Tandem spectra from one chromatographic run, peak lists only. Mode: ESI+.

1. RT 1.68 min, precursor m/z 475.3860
223.064 100
207.071 92
473.320 43
149.045 39
133.052 34
150.043 22
167.060 19
200.063 18
226.088 18
366.357 16
395.895 15
271.137 15
224.071 14
202.065 14
473.375 14
311.842 13
339.195 13
414.269 13

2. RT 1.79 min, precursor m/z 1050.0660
129.053 100
125.038 12
943.989 12
867.603 8
1035.955 7
866.132 7
1006.998 7
857.655 6
881.587 6
130.921 4
942.877 4
848.065 4

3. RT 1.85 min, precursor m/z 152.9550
134.945 100
116.932 70
152.951 34
118.924 19
107.069 19
134.973 18
93.930 18
136.939 14
101.948 14
106.962 14
119.896 13

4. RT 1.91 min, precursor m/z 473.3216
207.070 100
223.064 69
149.046 61
473.321 50
311.191 22
133.048 22
208.075 21
225.082 20
295.193 20
207.036 18
329.909 17
299.903 17
267.124 16
334.021 16
142.086 15
198.128 15
328.875 15
367.875 15

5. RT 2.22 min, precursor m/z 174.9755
138.953 100
156.965 66
122.952 59
140.960 34
158.971 23
134.946 21
139.955 19
97.961 17
128.961 17
150.949 16
157.967 15
143.986 15
124.974 14
154.982 14
106.963 13
135.976 13
142.027 13
120.947 12

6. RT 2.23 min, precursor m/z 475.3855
207.070 100
223.064 80
149.044 48
134.050 41
224.065 33
133.052 32
473.320 27
150.044 27
225.084 26
200.060 24
225.070 21
208.076 20
381.881 18
303.304 18
167.061 17
342.027 16
383.364 16
327.879 15

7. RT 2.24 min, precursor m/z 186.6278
115.969 100
133.982 98
124.976 36
116.974 35
184.967 32
107.962 25
118.985 24
156.963 23
142.989 22
145.948 22
97.961 22
176.899 22
88.951 21
100.936 20
106.962 20
107.944 20
127.063 20
134.943 19

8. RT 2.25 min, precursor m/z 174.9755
138.954 100
156.962 63
116.932 44
122.950 39
133.982 38
174.976 34
158.969 30
166.957 29
157.963 22
127.939 22
124.973 22
116.979 21
144.981 20
106.966 19
117.937 18
132.076 18
154.947 17
116.949 17

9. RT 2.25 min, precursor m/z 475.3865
223.064 100
207.067 82
473.312 36
268.127 31
133.051 20
200.064 18
149.046 17
354.213 12
167.058 12
134.052 12
313.058 11
136.062 11
397.021 11
310.984 10
374.870 10
471.450 10
350.340 9
224.067 9

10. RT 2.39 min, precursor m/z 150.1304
135.107 100
120.084 35
134.098 32
134.941 20
150.130 17
107.071 12
115.056 10
103.052 10
128.965 9
116.934 7

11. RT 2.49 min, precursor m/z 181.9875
116.933 100
134.944 48
133.982 42
158.969 30
106.967 24
142.980 22
115.973 21
88.953 21
108.047 21
127.944 21
139.959 19
113.966 19
152.957 19
109.940 19
176.894 19
135.946 18
97.967 18
116.968 18

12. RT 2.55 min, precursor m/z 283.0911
136.064 100
230.930 39
262.925 37
235.899 25
279.923 17
227.091 15
244.915 15
115.088 15
224.894 14
113.109 14
125.096 14
201.947 14
214.912 13
239.163 13
157.924 12
231.930 12
146.993 12
246.947 12

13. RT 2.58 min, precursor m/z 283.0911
136.063 100
137.068 17
243.969 15
236.908 14
183.923 12
166.932 11
230.929 11
269.912 11
188.926 10
251.912 10
278.949 10
174.980 10
278.925 10
236.875 9
256.919 9
261.900 9
229.057 9
120.040 8

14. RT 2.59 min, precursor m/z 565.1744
136.061 100
332.076 25
370.878 22
143.020 19
383.921 18
388.893 18
430.099 16
460.871 16
359.906 15
334.985 15
146.996 14
197.026 14
205.067 14
392.914 13
500.757 13
375.352 13
320.902 12
492.949 12

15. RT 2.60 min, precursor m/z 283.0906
136.063 100
245.904 13
226.908 12
176.021 12
243.954 12
260.919 12
248.165 11
212.927 11
248.874 10
116.965 10
230.926 10
239.184 10
128.983 9
134.946 9
246.938 9
281.213 9
172.948 9
182.937 9

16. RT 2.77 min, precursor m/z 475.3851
223.064 100
207.070 70
133.050 63
149.046 44
224.068 29
225.064 26
151.042 26
322.834 21
292.920 21
208.081 21
326.916 20
383.391 19
268.127 19
330.383 19
203.063 17
350.966 17
295.193 17
367.375 17

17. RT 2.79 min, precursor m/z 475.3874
207.069 100
223.066 99
149.047 88
224.066 54
473.318 46
208.072 36
133.049 27
209.059 22
340.898 20
243.966 19
295.196 18
336.419 18
264.956 18
226.121 18
241.078 17
269.118 17
328.786 17
311.883 17

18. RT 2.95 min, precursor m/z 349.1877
349.184 100
249.918 28
269.919 15
200.908 15
262.935 15
297.053 14
200.942 14
302.871 14
224.946 13
238.160 13
248.953 13
252.878 13
346.206 13
262.200 13
155.922 12
231.958 12
189.994 12
252.128 12

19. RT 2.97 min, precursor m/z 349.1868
215.888 100
203.929 77
220.908 74
200.953 69
212.948 69
278.906 69
252.985 67
303.180 67
104.057 66
290.863 63
230.930 62
269.909 62
158.936 59
218.066 58
251.055 58
256.945 58
165.030 56
212.928 56

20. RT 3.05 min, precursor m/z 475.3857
207.072 100
223.063 88
225.082 48
149.043 45
224.064 31
200.061 27
413.265 26
202.063 24
405.852 24
297.880 24
167.057 24
208.059 21
406.450 21
368.853 21
357.870 20
426.508 20
199.107 19
275.919 19

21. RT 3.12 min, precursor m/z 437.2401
312.228 100
319.855 91
308.123 88
211.915 87
286.003 87
421.909 83
184.994 82
292.890 82
249.899 81
272.886 81
338.679 79
303.862 78
337.870 78
292.362 76
369.851 76
203.103 73
313.114 73
367.860 73

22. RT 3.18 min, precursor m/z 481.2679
347.173 100
299.910 86
386.856 84
391.307 84
330.929 81
284.118 79
241.097 78
298.980 78
225.057 75
313.210 75
330.397 75
323.403 74
129.108 71
426.392 71
442.796 71
167.097 70
375.444 70
297.155 69

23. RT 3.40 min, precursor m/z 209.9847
124.974 100
133.981 86
142.986 41
158.970 38
106.965 37
195.913 37
115.968 34
140.961 31
122.953 27
177.986 26
143.947 25
111.963 24
112.988 23
172.961 22
138.967 21
104.008 21
177.904 21
88.952 20

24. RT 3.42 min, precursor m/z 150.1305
135.106 100
134.098 34
120.083 22
116.936 12
107.086 7
150.128 7
136.110 6
117.059 5
104.008 5
119.966 4
137.113 4
132.082 4
102.043 4
119.067 4
91.056 4
148.108 3
120.940 3
134.942 3

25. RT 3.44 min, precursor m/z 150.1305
135.106 100
134.097 61
120.082 20
150.128 10
121.096 8
136.112 7
134.941 7
110.977 6
131.076 6
107.087 6
132.085 6
116.933 6
119.072 5
148.113 5
106.077 5
108.082 4
122.096 4
137.111 4

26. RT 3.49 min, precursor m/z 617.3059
617.302 100
159.091 67
525.199 27
220.078 22
492.799 22
559.265 21
289.124 20
355.232 20
473.028 20
487.740 20
129.106 19
504.389 19
507.764 19
608.798 19
407.144 18
529.301 18
439.298 18
487.248 18

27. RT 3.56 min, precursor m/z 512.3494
171.115 100
116.071 24
239.174 22
284.196 21
143.120 19
199.183 18
229.157 15
346.206 11
451.833 11
390.866 11
139.108 11
344.372 11
227.176 11
375.174 10
341.416 10
390.811 10
430.190 10
334.909 10

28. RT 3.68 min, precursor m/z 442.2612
184.074 100
147.120 34
124.998 32
365.847 28
143.993 24
332.895 22
259.186 22
262.916 21
129.103 21
135.112 20
390.882 20
158.964 19
185.081 19
404.330 19
169.097 19
282.878 19
295.202 19
320.906 19

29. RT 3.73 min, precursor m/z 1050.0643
129.053 100
925.251 17
925.172 15
823.242 13
131.060 12
845.512 12
128.110 11
897.608 11
906.472 11
909.110 11
541.483 10
944.033 10
305.241 9
914.934 8
973.518 7
897.709 6
893.743 6
830.200 5

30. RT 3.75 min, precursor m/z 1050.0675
129.053 100
777.362 26
943.968 16
414.283 16
815.807 15
761.645 15
769.806 15
784.241 14
929.274 14
778.339 13
821.792 13
130.056 12
780.094 12
829.311 12
488.361 12
131.067 11
797.033 11
710.727 10

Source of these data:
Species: Acropora yongei
MS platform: maXis
Extract: 70% methanol
Material: coral tissue extract
Method: C18 UPLC, positive ESI, maXis Q-TOF
Study: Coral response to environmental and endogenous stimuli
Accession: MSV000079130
